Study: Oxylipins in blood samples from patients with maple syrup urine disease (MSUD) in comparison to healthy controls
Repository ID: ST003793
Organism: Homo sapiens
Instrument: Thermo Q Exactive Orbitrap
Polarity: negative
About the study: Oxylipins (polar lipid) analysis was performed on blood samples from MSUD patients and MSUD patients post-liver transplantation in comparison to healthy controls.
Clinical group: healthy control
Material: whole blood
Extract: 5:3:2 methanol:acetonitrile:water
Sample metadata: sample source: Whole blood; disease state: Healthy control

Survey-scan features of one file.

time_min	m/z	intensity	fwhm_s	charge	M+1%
5.09	680.415	1.1e6	4	1	37
5.09	592.326	6.3e5	4	1	31
5.10	524.336	1.4e6	3	1	28
5.11	578.347	9.3e5	4	1	31
5.11	681.296	1.1e7	3	1	38
5.11	671.268	5.3e5	3	1	42
5.12	522.284	3.6e6	3	1	26
5.12	337.206	5.2e5	3	1	17
5.14	526.351	3.8e6	3	1	29
5.14	597.305	9.2e5	3	1	32
5.15	358.242	5.9e5	3	1	22
5.16	271.228	5.3e5	3	1	17
5.16	339.200	9.2e6	7	1	21
5.16	115.919	9.7e5	20	-	-
5.17	554.346	2.2e6	3	1	28
5.17	112.984	1.1e6	31	-	-
5.18	534.320	7.5e5	5	1	27
5.18	592.362	5.5e5	4	1	34
5.19	694.430	2.5e6	4	1	39
5.20	436.283	2.1e7	3	1	24
5.20	504.271	1.3e6	3	1	27
5.21	552.367	2.0e6	3	1	29
5.24	438.299	3.3e6	3	1	25
5.24	301.217	3.6e6	3	1	21
5.25	466.294	7.9e5	3	1	24
5.26	417.211	6.8e5	10	1	26
5.26	509.288	5.7e5	3	1	23
5.28	462.299	6.4e6	3	1	25
5.28	409.236	2.6e6	3	1	22
5.29	606.378	1.0e6	4	1	32
5.29	562.351	9.6e5	4	1	34
5.30	277.217	4.3e6	3	1	19
5.31	464.315	1.3e6	3	1	24
5.32	568.362	1.1e7	3	1	30
5.32	636.350	7.3e5	3	1	32
5.37	478.294	7.2e5	3	1	25
5.38	435.252	6.9e5	4	1	22
5.38	271.228	3.5e6	3	1	17
5.41	694.357	7.3e5	3	1	36
5.41	666.399	6.6e5	4	1	38
5.41	227.201	7.9e6	3	1	15
5.41	480.310	3.2e6	3	1	25
5.41	269.212	1.4e6	3	1	16
5.41	594.341	5.4e5	3	1	29
5.43	568.362	4.4e7	3	1	31
5.43	678.362	1.6e6	3	1	37
5.43	508.340	1.6e6	3	1	28
5.43	636.350	1.5e6	4	1	31
5.43	558.333	1.3e6	4	1	29
5.45	664.347	6.2e5	4	1	33
5.47	327.233	5.4e6	3	1	26
5.48	524.299	1.1e7	3	1	27
5.48	450.299	8.0e5	3	1	25
5.49	297.243	1.7e6	3	1	21
5.49	638.331	2.7e6	3	1	33
5.49	578.346	1.0e6	6	1	30
5.51	253.217	5.7e6	3	1	17
5.51	624.316	6.5e5	3	1	32
5.51	480.309	1.9e7	3	1	26
5.51	116.927	2.5e6	11	-	-
5.51	599.320	1.1e6	3	1	28
5.51	548.297	8.8e5	3	1	26
5.51	115.919	8.5e5	10	-	-
5.51	295.228	5.6e5	3	1	18
5.54	666.363	6.2e5	3	1	35
5.56	506.325	7.2e5	2	1	28
5.56	609.324	5.7e5	4	1	24
5.57	303.233	4.4e7	3	1	22
5.57	411.275	7.0e5	3	-	-
5.59	608.320	1.9e6	4	-	-
5.59	537.416	1.0e6	3	1	41
5.59	546.281	7.5e5	3	1	26
5.59	115.919	7.3e5	2	-	-
5.59	524.299	7.2e7	3	1	27
5.59	622.336	7.7e6	3	1	32
5.59	682.393	1.3e6	3	1	35
5.59	640.347	1.2e6	3	1	34
5.59	437.267	7.3e5	3	1	25
5.59	241.217	7.2e5	3	1	21
5.60	539.432	6.9e5	2	1	41
5.60	538.315	5.4e5	3	1	27
5.63	279.233	6.9e7	2	1	20
5.63	599.320	8.3e6	2	1	31
5.63	387.275	3.6e6	2	1	23
5.63	329.249	2.3e6	2	1	23
5.63	467.374	1.4e6	2	1	33
5.63	697.357	1.2e6	4	1	37
5.63	325.238	8.8e5	2	1	24
5.63	115.919	7.6e5	10	-	-
5.63	650.331	6.1e5	3	1	35
5.63	134.893	5.3e5	7	-	-
5.65	664.347	1.7e6	3	1	34
5.65	722.462	8.1e5	3	1	41
5.65	554.383	7.7e5	2	1	35
5.65	445.332	7.5e5	4	1	31
5.66	562.351	8.0e5	4	1	26
5.67	241.217	1.7e6	3	1	16
5.67	650.367	1.6e6	3	1	34
5.69	464.314	6.5e6	3	1	26
5.71	466.331	7.0e5	2	1	28
5.71	329.249	6.8e5	2	1	24
5.72	305.249	1.9e6	2	1	22
5.74	593.479	1.0e6	3	1	41
5.74	407.317	5.2e5	3	1	25
5.76	363.275	8.4e5	3	1	21
5.76	299.259	8.0e5	3	1	19
5.76	331.264	5.9e5	2	1	25
5.77	255.233	1.1e7	3	1	18
5.78	281.248	7.4e6	2	1	19
5.88	283.264	4.7e6	3	1	20
6.25	671.466	7.1e5	3	1	41
